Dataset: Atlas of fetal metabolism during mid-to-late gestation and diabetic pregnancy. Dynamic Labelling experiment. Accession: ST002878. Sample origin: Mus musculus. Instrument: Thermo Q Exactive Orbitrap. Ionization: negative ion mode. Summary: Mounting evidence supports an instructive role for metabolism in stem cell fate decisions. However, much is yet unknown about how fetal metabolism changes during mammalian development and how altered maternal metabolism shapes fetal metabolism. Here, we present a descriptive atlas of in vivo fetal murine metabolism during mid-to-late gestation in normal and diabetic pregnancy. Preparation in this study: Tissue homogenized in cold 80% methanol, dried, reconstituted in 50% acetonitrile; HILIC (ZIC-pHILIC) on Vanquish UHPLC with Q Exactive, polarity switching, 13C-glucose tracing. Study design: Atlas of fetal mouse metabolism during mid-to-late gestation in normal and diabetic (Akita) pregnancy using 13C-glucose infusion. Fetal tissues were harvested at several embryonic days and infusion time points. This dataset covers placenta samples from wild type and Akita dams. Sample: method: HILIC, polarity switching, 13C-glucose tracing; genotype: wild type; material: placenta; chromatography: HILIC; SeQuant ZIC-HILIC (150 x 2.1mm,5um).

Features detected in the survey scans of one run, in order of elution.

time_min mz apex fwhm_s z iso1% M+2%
15.15 558.7999 2.3e4 30 - - -
15.15 596.7839 2.0e4 40 - - -
15.15 300.9157 2.0e4 47 - - -
15.15 461.8360 2.0e4 33 - - -
15.15 842.6988 1.3e4 13 - - -
15.15 499.8184 1.3e4 20 - - -
15.15 655.7592 1.3e4 30 - - -
15.15 185.1170 1.2e4 223 - - -
15.15 409.3566 1.2e4 26 - - -
15.15 446.8357 1.2e4 30 - - -
15.15 684.7373 1.1e4 16 - - -
15.20 456.8330 1.3e5 43 - - -
15.20 628.7680 7.1e4 36 - - -
15.20 562.7965 6.2e4 40 - - -
15.20 355.8711 5.9e4 33 - - -
15.20 331.8928 4.2e4 40 - - -
15.20 646.7822 4.0e4 40 - - -
15.20 417.8605 3.7e4 36 - - -
15.20 488.8274 3.3e4 40 - - -
15.20 428.8515 2.2e4 33 - - -
15.20 406.8796 2.1e4 40 - - -
15.20 670.7550 2.0e4 30 - - -
15.20 774.7256 1.9e4 30 - - -
15.20 160.9480 1.8e4 33 - - -
15.20 658.7635 1.8e4 23 - - -
15.20 396.8617 1.8e4 27 - - -
15.20 403.8732 1.7e4 16 - - -
15.20 988.6444 1.6e4 30 - - -
15.20 425.8485 1.5e4 36 - - -
15.20 328.8884 1.5e4 47 - - -
15.20 418.8383 1.4e4 33 - - -
15.20 455.8388 1.4e4 16 - - -
15.20 385.3755 1.4e4 13 - - -
15.20 644.7678 1.4e4 26 - - -
15.20 139.9741 1.3e4 160 - - -
15.20 801.8378 1.2e4 26 - - -
15.20 476.8352 1.2e4 33 - - -
15.20 412.8584 1.1e4 20 - - -
15.20 595.7830 1.1e4 26 - - -
15.26 408.8531 9.9e4 40 - - -
15.26 384.8746 8.9e4 43 - - -
15.26 840.6968 7.6e4 33 - - -
15.26 620.7814 6.1e4 33 1 20 -
15.26 946.6607 5.5e4 33 - - -
15.26 351.8887 5.5e4 40 - - -
15.26 368.8826 5.2e4 64 - - -
15.26 372.8921 4.7e4 40 - - -
15.26 404.8706 3.0e4 40 - - -
15.26 478.8562 3.0e4 40 - - -
15.26 438.8638 2.7e4 54 - - -
15.26 608.7874 2.2e4 30 - - -
15.26 594.7932 2.1e4 33 - - -
15.26 412.8844 2.1e4 33 - - -
15.26 437.8567 1.6e4 23 - - -
15.26 880.6904 1.6e4 30 - - -
15.26 860.6969 1.6e4 27 - - -
15.26 101.9795 1.5e4 30 - - -
15.26 647.7715 1.4e4 27 - - -
15.26 435.8426 1.4e4 33 - - -
15.32 640.7772 8.6e4 37 1 43 -
15.32 693.7598 6.2e4 17 1 37 -
15.32 832.7086 3.4e4 13 - - -
15.32 386.8796 3.1e4 24 - - -
15.32 800.7184 2.0e4 16 - - -
15.32 986.6530 1.6e4 16 - - -
15.37 652.7869 1.9e5 34 1 11 -
15.37 526.8265 9.5e4 31 - - -
15.37 864.7153 9.2e4 31 - - -
15.37 666.2782 8.5e4 24 2 69 -
15.37 719.2601 7.3e4 24 2 124 -
15.37 560.3139 6.1e4 24 - - -
15.37 701.7797 3.3e4 27 - - -
15.37 914.6924 3.0e4 13 - - -
15.37 103.4107 2.7e4 20 - - -
15.37 439.8611 2.4e4 30 - - -
15.43 838.0534 1.6e5 20 - - -
15.43 860.0437 1.6e5 20 - - -
15.43 970.6791 1.4e5 24 1 13 -
15.43 802.7330 1.4e5 20 - - -
15.43 789.4011 1.2e5 20 - - -
15.43 754.0794 9.1e4 20 - - -
15.43 732.0888 8.3e4 20 - - -
15.43 683.4369 8.2e4 20 - - -
15.43 767.4112 8.1e4 20 - - -
15.43 696.7676 7.5e4 20 - - -
15.43 739.2562 5.8e4 20 2 80 -
15.43 772.2423 5.7e4 24 2 83 -
15.43 878.2061 5.5e4 20 - - -
15.43 690.2727 5.4e4 17 - - -
15.43 825.2241 5.4e4 24 - - -
15.43 898.2026 5.3e4 20 2 71 -
15.43 825.0575 5.2e4 17 - - -
15.43 796.2373 5.2e4 20 - - -
15.43 931.1881 5.1e4 20 2 176 -
15.43 860.3775 4.9e4 17 - - -
15.43 895.6990 4.9e4 20 - - -
15.43 595.8157 4.8e4 27 - - -
15.43 91.6375 4.8e4 20 - - -
15.43 816.2332 4.6e4 20 - - -
15.43 710.2693 4.3e4 24 - - -
15.43 955.1836 4.2e4 17 - - -
15.43 767.7473 4.0e4 20 - - -
15.43 902.2011 3.9e4 20 - - -
15.43 922.1967 3.7e4 17 - - -
15.43 944.3513 3.7e4 17 - - -
15.43 838.7212 3.6e4 17 - - -
15.43 951.1841 3.3e4 20 2 101 -
15.43 966.3431 3.2e4 14 - - -
15.43 869.2158 3.1e4 17 - - -
15.43 648.1161 2.9e4 13 - - -
15.43 182.9874 2.9e4 38 - - -
15.43 637.2910 2.5e4 20 - - -
15.43 144.1097 1.8e4 374 - - -
15.48 908.6996 1.7e5 20 - - -
15.48 950.6825 1.7e5 20 1 20 -
15.48 895.3652 1.6e5 20 - - -
15.48 758.7511 1.4e5 31 - - -
15.48 873.3748 1.3e5 20 - - -
15.48 162.9513 1.2e5 21 - - -
15.48 401.3682 1.1e5 31 - - -
15.48 453.8487 1.1e5 31 - - -
15.48 686.2742 9.1e4 24 2 61 -
15.48 122.9610 9.0e4 10 - - -
15.48 162.9645 9.0e4 17 - - -
15.48 555.8232 7.7e4 31 - - -
15.48 314.8990 6.9e4 27 - - -
15.48 966.0074 6.7e4 17 - - -
15.48 200.9562 6.2e4 24 - - -
15.48 122.9699 5.7e4 17 - - -
15.48 873.7102 5.6e4 20 - - -
15.48 838.3870 5.0e4 14 - - -
15.48 979.3388 4.6e4 14 - - -
15.48 792.2388 4.3e4 20 2 77 -
15.48 909.0302 4.3e4 14 3 86 -
15.48 803.0666 4.2e4 17 - - -
15.48 763.2511 4.1e4 20 - - -
15.48 296.9181 4.0e4 14 - - -
15.48 79.8634 3.5e4 17 - - -
15.48 362.8898 3.5e4 27 - - -
15.48 789.7359 3.4e4 14 - - -
15.48 400.8938 3.3e4 24 - - -
15.48 975.1789 3.3e4 17 - - -
15.48 334.9160 3.2e4 17 - - -
15.48 896.0340 3.2e4 17 - - -
15.48 874.0429 2.7e4 14 - - -
15.48 81.9896 1.8e4 17 - - -
15.54 449.8592 2.2e5 27 - - -
15.54 246.9415 2.2e5 17 - - -
15.54 253.9261 2.1e5 14 - - -
15.54 383.8876 2.0e5 17 - - -
15.54 489.8518 1.5e5 31 1 22 -
15.54 983.6682 1.4e5 20 - - -
15.54 293.9188 1.4e5 17 - - -
15.54 82.9732 1.3e5 17 - - -
15.54 187.9540 1.2e5 17 - - -
15.54 106.0396 1.2e5 17 - - -
15.54 359.8908 1.2e5 21 - - -
15.54 256.9259 9.9e4 17 - - -
15.54 134.9716 9.8e4 21 - - -
15.54 368.3823 8.9e4 30 - - -
15.54 613.2960 8.3e4 24 - - -
15.54 326.9163 7.9e4 17 - - -
15.54 227.9468 7.8e4 10 - - -
15.54 633.2924 7.8e4 24 2 62 -
15.54 190.9537 7.8e4 17 - - -
15.54 399.8823 7.5e4 24 - - -
15.54 944.0174 7.3e4 20 - - -
15.54 100.0002 6.7e4 21 - - -
15.54 124.0001 6.6e4 21 - - -
15.54 743.2550 6.3e4 20 - - -
15.54 580.3100 6.1e4 24 - - -
15.54 74.9950 6.0e4 17 - - -
15.54 204.9693 5.7e4 17 - - -
15.54 270.9417 5.6e4 14 - - -
15.54 163.9926 5.4e4 17 - - -
15.54 266.9283 5.2e4 64 - - -
15.54 131.9664 4.6e4 14 - - -
15.54 306.9207 4.5e4 57 - - -
15.54 240.9487 4.5e4 21 - - -
15.54 220.9521 3.9e4 14 - - -
15.54 183.0237 3.8e4 17 - - -
15.54 134.9841 3.3e4 34 - - -
15.54 661.7876 3.2e4 27 - - -
15.54 465.8539 3.1e4 27 - - -
15.54 683.7710 3.1e4 14 - - -
15.54 149.9770 3.0e4 14 - - -
15.54 158.9874 3.0e4 14 - - -
15.54 484.8486 2.7e4 17 - - -
15.54 84.9893 2.6e4 17 - - -
15.54 944.6855 2.3e4 20 - - -
15.54 147.9614 2.2e4 14 - - -
15.54 280.9416 2.2e4 53 - - -
15.54 85.7503 1.5e4 14 - - -
15.60 146.9849 1.9e5 17 - - -
15.60 212.9569 1.7e5 17 - - -
15.60 318.9214 1.0e5 14 - - -
15.60 348.3863 9.4e4 31 - - -
15.60 845.2205 6.1e4 20 2 57 -
15.60 252.9497 4.0e4 17 - - -
15.60 754.4138 3.6e4 17 - - -
